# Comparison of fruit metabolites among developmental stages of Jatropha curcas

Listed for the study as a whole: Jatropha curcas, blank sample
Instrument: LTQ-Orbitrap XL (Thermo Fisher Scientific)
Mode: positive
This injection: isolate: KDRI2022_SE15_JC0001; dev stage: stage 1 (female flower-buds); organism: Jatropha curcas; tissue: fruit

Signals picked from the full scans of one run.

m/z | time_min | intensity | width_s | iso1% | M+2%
189.076 | 17.58 | 1.3e5 | 9 | - | -
219.122 | 17.58 | 1.2e5 | 9 | - | -
249.133 | 17.58 | 9.7e4 | 9 | - | -
210.065 | 17.58 | 8.6e4 | 9 | - | -
795.170 | 17.61 | 1.6e5 | 7 | 38 | -
1122.402 | 17.61 | 1.4e5 | 7 | 69 | -
402.594 | 17.61 | 9.3e4 | 13 | 45 | -
351.201 | 17.64 | 3.1e5 | 9 | 20 | -
153.127 | 17.67 | 5.2e5 | 9 | 10 | -
117.091 | 17.67 | 2.6e5 | 10 | - | -
275.120 | 17.67 | 2.1e5 | 10 | 29 | -
333.190 | 17.67 | 1.9e5 | 9 | - | -
1246.324 | 17.67 | 8.7e4 | 7 | 69 | -
325.149 | 17.70 | 5.8e5 | 10 | 16 | -
395.112 | 17.70 | 2.5e5 | 10 | - | -
485.092 | 17.70 | 1.9e5 | 12 | - | -
347.131 | 17.70 | 1.9e5 | 10 | - | -
334.092 | 17.70 | 1.6e5 | 10 | - | -
206.045 | 17.70 | 1.1e5 | 10 | - | -
883.208 | 17.70 | 9.7e4 | 12 | 54 | -
1043.241 | 17.70 | 9.6e4 | 8 | - | -
295.165 | 17.70 | 9.5e4 | 8 | - | -
544.106 | 17.70 | 8.5e4 | 10 | - | -
316.223 | 17.70 | 8.1e4 | 15 | - | -
465.102 | 17.73 | 2.8e5 | 10 | 21 | -
497.092 | 17.73 | 2.5e5 | 19 | 24 | -
583.165 | 17.73 | 1.9e5 | 10 | 26 | -
234.133 | 17.73 | 1.3e5 | 10 | - | -
1109.095 | 17.73 | 1.0e5 | 16 | 57 | -
346.128 | 17.77 | 2.0e5 | 8 | - | -
586.122 | 17.80 | 6.8e5 | 8 | 23 | -
127.039 | 17.80 | 4.8e5 | 12 | - | -
145.049 | 17.80 | 3.1e5 | 32 | - | -
320.124 | 17.80 | 1.9e5 | 8 | 16 | -
252.145 | 17.80 | 1.4e5 | 21 | 15 | -
215.013 | 17.80 | 1.2e5 | 12 | - | -
1155.119 | 17.80 | 1.1e5 | 34 | 42 | -
256.039 | 17.80 | 9.9e4 | 10 | - | -
275.070 | 17.80 | 8.9e4 | 10 | - | -
288.191 | 17.80 | 8.9e4 | 10 | - | -
467.118 | 17.83 | 7.2e5 | 10 | 28 | -
305.065 | 17.83 | 4.2e5 | 10 | 24 | -
826.130 | 17.83 | 3.5e5 | 12 | 36 | 8
234.135 | 17.83 | 2.3e5 | 25 | 11 | -
1155.276 | 17.83 | 2.2e5 | 10 | 61 | 28
639.082 | 17.83 | 1.9e5 | 12 | 29 | -
265.154 | 17.83 | 1.7e5 | 8 | - | -
215.608 | 17.87 | 4.7e5 | 8 | 19 | -
595.165 | 17.87 | 2.6e5 | 8 | 24 | -
430.208 | 17.87 | 1.1e5 | 8 | - | -
541.280 | 17.87 | 1.1e5 | 41 | - | -
983.063 | 17.90 | 6.9e5 | 12 | 42 | 9
1170.111 | 17.90 | 2.8e5 | 14 | 62 | -
1154.116 | 17.90 | 2.1e5 | 32 | - | -
1301.334 | 17.90 | 9.5e4 | 10 | 67 | -
392.217 | 17.90 | 9.3e4 | 8 | - | -
401.170 | 17.93 | 1.5e5 | 8 | 31 | -
613.175 | 17.97 | 1.9e5 | 10 | 32 | -
313.091 | 17.97 | 1.1e5 | 10 | - | -
331.102 | 17.97 | 8.5e4 | 8 | - | -
295.138 | 18.00 | 7.0e5 | 8 | 14 | -
319.096 | 18.00 | 2.3e5 | 10 | 7 | -
317.120 | 18.00 | 1.5e5 | 8 | - | -
163.060 | 18.00 | 1.3e5 | 12 | - | -
559.155 | 18.00 | 9.6e4 | 14 | 43 | -
1416.178 | 18.00 | 9.1e4 | 10 | 63 | -
187.560 | 18.00 | 8.7e4 | 10 | - | -
316.081 | 18.00 | 8.6e4 | 10 | - | -
352.102 | 18.03 | 7.7e5 | 10 | 18 | -
334.092 | 18.03 | 6.2e5 | 10 | 17 | -
160.076 | 18.03 | 1.2e5 | 10 | - | -
1043.240 | 18.03 | 1.1e5 | 6 | - | -
539.150 | 18.03 | 1.1e5 | 8 | - | -
192.065 | 18.03 | 1.0e5 | 10 | - | -
312.144 | 18.03 | 9.8e4 | 8 | - | -
544.105 | 18.03 | 9.5e4 | 10 | - | -
177.034 | 18.07 | 3.3e5 | 76 | - | -
153.127 | 18.07 | 2.9e5 | 8 | - | -
351.201 | 18.07 | 2.1e5 | 10 | 16 | -
915.109 | 18.07 | 2.0e5 | 8 | 33 | -
320.124 | 18.07 | 1.1e5 | 10 | - | -
355.102 | 18.07 | 9.9e4 | 10 | - | -
487.144 | 18.07 | 8.5e4 | 10 | - | -
1013.270 | 18.10 | 8.4e5 | 10 | 54 | 21
219.122 | 18.10 | 1.7e5 | 8 | - | -
381.175 | 18.10 | 1.0e5 | 8 | - | -
295.102 | 18.10 | 9.7e4 | 12 | - | -
210.065 | 18.10 | 8.4e4 | 8 | - | -
967.068 | 18.14 | 6.5e5 | 34 | 44 | 13
654.130 | 18.14 | 2.3e5 | 12 | 26 | -
985.080 | 18.14 | 1.6e5 | 45 | 45 | 14
464.212 | 18.14 | 8.7e4 | 6 | - | -
551.351 | 18.14 | 8.6e4 | 75 | 61 | -
343.102 | 18.14 | 8.2e4 | 10 | - | -
467.081 | 18.17 | 8.0e5 | 10 | 23 | -
376.160 | 18.17 | 1.1e5 | 8 | - | -
292.129 | 18.20 | 1.5e5 | 7 | - | -
445.175 | 18.20 | 9.1e4 | 7 | - | -
795.202 | 18.23 | 3.2e5 | 10 | 84 | -
209.117 | 18.23 | 2.9e5 | 8 | - | -
